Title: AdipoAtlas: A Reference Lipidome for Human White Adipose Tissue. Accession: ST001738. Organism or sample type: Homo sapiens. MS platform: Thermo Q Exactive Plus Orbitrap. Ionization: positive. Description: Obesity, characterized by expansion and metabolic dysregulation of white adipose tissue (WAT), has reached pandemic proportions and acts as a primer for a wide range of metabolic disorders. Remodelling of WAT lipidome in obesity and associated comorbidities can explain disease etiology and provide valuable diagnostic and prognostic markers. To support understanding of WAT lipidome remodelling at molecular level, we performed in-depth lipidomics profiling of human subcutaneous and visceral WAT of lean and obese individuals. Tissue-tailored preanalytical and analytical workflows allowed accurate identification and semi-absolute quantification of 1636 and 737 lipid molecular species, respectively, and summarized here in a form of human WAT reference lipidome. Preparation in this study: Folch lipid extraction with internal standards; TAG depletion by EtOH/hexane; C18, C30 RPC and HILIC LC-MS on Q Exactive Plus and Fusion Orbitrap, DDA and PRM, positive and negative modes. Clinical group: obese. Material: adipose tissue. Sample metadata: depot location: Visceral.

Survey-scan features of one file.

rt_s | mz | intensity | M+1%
963 | 585.449 | 9.4e5 | 42
964 | 339.289 | 4.3e6 | 25
964 | 764.542 | 3.8e6 | 41
964 | 742.561 | 2.5e6 | 47
964 | 184.073 | 2.5e6 | -
964 | 809.588 | 2.0e6 | -
964 | 581.497 | 1.4e6 | -
964 | 569.541 | 1.2e6 | -
964 | 551.503 | 1.0e6 | 41
964 | 775.547 | 7.7e5 | 51
964 | 794.568 | 6.9e5 | -
964 | 186.044 | 6.8e5 | -
964 | 691.575 | 6.7e5 | 53
964 | 575.503 | 6.3e5 | 32
964 | 716.567 | 5.8e5 | -
964 | 647.539 | 5.6e5 | 65
964 | 766.575 | 5.5e5 | -
964 | 722.512 | 5.3e5 | 60
964 | 313.273 | 5.1e5 | -
964 | 599.503 | 4.9e5 | 41
964 | 413.378 | 5.6e5 | 38
965 | 212.074 | 2.2e6 | -
965 | 368.389 | 1.4e6 | 31
965 | 236.071 | 1.0e6 | -
965 | 545.456 | 7.3e5 | -
966 | 580.493 | 3.4e6 | -
966 | 740.558 | 3.0e6 | 41
966 | 770.569 | 2.4e6 | 48
966 | 797.529 | 9.1e5 | 53
966 | 792.575 | 6.0e5 | 62
966 | 810.591 | 5.1e5 | 24
966 | 370.355 | 3.8e6 | -
966 | 125.986 | 1.1e6 | -
967 | 141.000 | 4.9e6 | -
967 | 214.084 | 1.5e6 | -
967 | 739.526 | 6.2e5 | -
967 | 704.609 | 5.6e5 | -
967 | 757.538 | 5.5e5 | -
968 | 558.485 | 5.4e6 | 37
968 | 518.493 | 5.1e6 | 44
